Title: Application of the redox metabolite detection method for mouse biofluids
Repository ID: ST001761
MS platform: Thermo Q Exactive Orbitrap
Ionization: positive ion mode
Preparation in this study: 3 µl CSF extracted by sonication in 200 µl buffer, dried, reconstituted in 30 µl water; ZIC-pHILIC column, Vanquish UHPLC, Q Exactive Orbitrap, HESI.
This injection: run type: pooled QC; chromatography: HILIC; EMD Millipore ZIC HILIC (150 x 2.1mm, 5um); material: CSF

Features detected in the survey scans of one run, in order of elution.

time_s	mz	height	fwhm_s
1038	178.903	1.4e4	21
1038	338.894	1.2e4	17
1039	212.986	1.8e4	57
1039	312.891	1.6e4	17
1039	124.112	1.5e4	17
1039	193.158	1.4e4	18
1041	179.128	2.1e4	75
1041	314.146	1.6e4	44
1042	155.118	2.7e4	255
1042	278.268	2.4e4	224
1042	221.138	2.1e4	113
1042	227.200	2.0e4	154
1042	224.185	1.7e4	24
1042	84.044	1.5e4	42
1042	183.174	1.5e4	30
1042	199.997	1.3e4	12
1042	149.096	1.3e4	20
1042	108.044	1.2e4	14
1044	98.984	3.8e4	14
1044	87.044	2.2e4	244
1044	129.127	2.0e4	42
1044	322.879	1.5e4	12
1045	214.091	3.5e4	134
1045	686.199	2.5e4	319
1045	203.993	2.3e4	92
1045	116.016	1.8e4	51
1045	220.199	1.7e4	36
1045	137.133	1.5e4	17
1045	377.933	1.4e4	14
1045	204.123	1.3e4	9
1045	83.060	1.2e4	14
1047	178.123	2.9e4	201
1047	234.134	2.3e4	57
1047	453.874	2.2e4	51
1047	170.117	2.1e4	212
1047	121.040	1.9e4	20
1047	298.922	1.7e4	65
1047	221.074	1.6e4	98
1047	152.071	1.5e4	47
1047	143.048	1.2e4	15
1048	346.981	4.5e4	125
1048	118.086	2.6e4	75
1048	211.200	2.5e4	109
1048	183.149	2.4e4	189
1048	125.037	2.2e4	18
1048	157.086	2.2e4	36
1048	305.251	2.1e4	137
1048	252.159	2.0e4	45
1048	156.149	1.9e4	80
1048	212.164	1.9e4	11
1048	145.170	1.8e4	42
1048	143.070	1.7e4	32
1048	131.162	1.6e4	32
1048	173.165	1.5e4	47
1048	137.071	1.4e4	33
1048	244.190	1.4e4	15
1048	448.349	1.3e4	12
1048	100.039	1.3e4	29
1050	390.877	2.4e4	116
1050	326.146	1.8e4	30
1050	199.133	1.5e4	63
1050	417.238	1.2e4	12
1050	191.107	1.0e4	9
1051	452.880	4.0e4	124
1051	179.091	1.6e4	11
1051	96.081	1.6e4	56
1051	127.050	1.6e4	14
1051	130.065	1.4e4	8
1051	108.081	1.4e4	15
1051	172.141	1.4e4	9
1051	136.112	1.3e4	17
1053	334.960	1.8e4	78
1053	157.028	1.6e4	45
1053	183.169	1.6e4	15
1053	231.159	1.5e4	14
1053	166.064	1.4e4	11
1054	189.122	1.5e4	15
1054	223.169	1.5e4	24
1054	173.081	1.5e4	18
1056	127.087	2.7e4	30
1056	241.154	2.5e4	110
1056	202.069	2.4e4	23
1056	190.050	1.8e4	39
1056	166.046	1.5e4	32
1056	214.180	1.4e4	57
1056	143.082	1.4e4	17
1056	197.117	1.4e4	11
1057	352.910	1.6e4	74
1057	159.100	1.6e4	17
1059	222.965	2.7e4	29
1059	210.170	2.0e4	127
1059	405.299	1.9e4	41
1059	220.199	1.7e4	9
1059	380.241	1.5e4	18
1059	154.123	1.5e4	21
1059	129.102	1.3e4	20
1060	297.082	1.8e4	23
1060	340.881	1.3e4	23
1062	284.196	4.7e4	56
1062	144.065	3.0e4	225
1062	240.142	2.1e4	48
1062	117.102	1.7e4	78
1062	147.080	1.4e4	24
1062	177.123	1.4e4	33
1062	159.157	1.2e4	9
1062	164.930	1.0e4	9
1063	98.984	3.8e4	24
1063	312.899	2.8e4	44
1063	128.071	2.4e4	69
1063	274.959	1.9e4	9
1063	183.939	1.7e4	15
1063	293.174	1.6e4	14
1063	312.944	1.6e4	21
1063	322.294	1.5e4	29
1063	212.164	1.4e4	11
1065	181.939	4.2e4	33
1065	187.133	2.3e4	282
1065	201.112	1.9e4	9
1065	125.038	1.8e4	20
1065	211.096	1.7e4	27
1065	185.940	1.6e4	29
1065	109.065	1.5e4	56
1065	236.172	1.5e4	24
1065	121.040	1.5e4	11
1066	181.122	3.0e4	56
1066	219.971	2.2e4	75
1066	150.091	1.9e4	41
1066	259.916	1.8e4	27
1066	199.997	1.8e4	80
1068	133.065	1.9e4	23
1068	193.159	1.8e4	15
1068	234.134	1.7e4	23
1068	329.955	1.4e4	8
1068	229.143	1.4e4	14
1068	338.894	1.3e4	12
1069	116.107	2.5e4	81
1069	340.267	2.1e4	32
1069	224.185	1.9e4	30
1069	83.060	1.8e4	30
1069	440.874	1.3e4	15
1069	164.107	1.2e4	15
1069	400.350	1.2e4	15
1071	143.154	1.8e4	45
1071	179.103	1.3e4	14
1072	277.957	2.4e4	30
1072	832.238	2.1e4	27
1072	125.107	2.1e4	109
1072	262.165	1.8e4	21
1072	255.232	1.8e4	17
1072	108.044	1.7e4	12
1072	194.154	1.3e4	12
1072	284.920	1.2e4	12
1074	760.217	2.1e4	20
1074	297.948	1.6e4	87
1074	118.065	1.5e4	14
1074	108.081	1.5e4	45
1075	375.902	3.6e4	195
1075	114.111	1.9e4	59
1075	278.928	1.8e4	39
1075	294.930	1.4e4	20
1075	117.070	1.3e4	15
1075	353.934	1.3e4	11
1075	284.294	1.2e4	14
1075	106.086	1.1e4	11
1077	165.091	2.0e4	112
1077	144.102	1.7e4	15
1077	220.199	1.5e4	11
1077	130.123	1.4e4	14
1077	166.086	1.3e4	9
1077	687.199	1.2e4	14
1077	166.097	1.0e4	17
1078	155.070	1.9e4	110
1078	178.956	1.8e4	9
1078	184.920	1.6e4	39
1078	133.086	1.6e4	8
1078	155.081	1.4e4	20
1078	159.113	1.3e4	15
1078	240.096	1.3e4	9
1078	126.066	1.3e4	14
1078	227.164	1.2e4	17
1080	413.883	2.9e4	65
1080	213.185	2.5e4	219
1080	156.102	1.9e4	63
1080	182.009	1.8e4	11
1080	329.955	1.7e4	14
1080	580.321	1.4e4	11
1081	275.978	2.3e4	176
1081	197.117	1.8e4	38
1081	231.159	1.8e4	33
1081	222.112	1.3e4	17
1081	153.131	1.2e4	14
1083	373.945	2.2e4	59
1083	352.971	2.2e4	136
1083	392.287	1.5e4	15
1083	275.163	1.3e4	14
1084	98.984	3.3e4	9
1084	275.941	2.0e4	45
1084	133.101	2.0e4	66
1084	237.981	1.9e4	11
1084	314.146	1.9e4	36
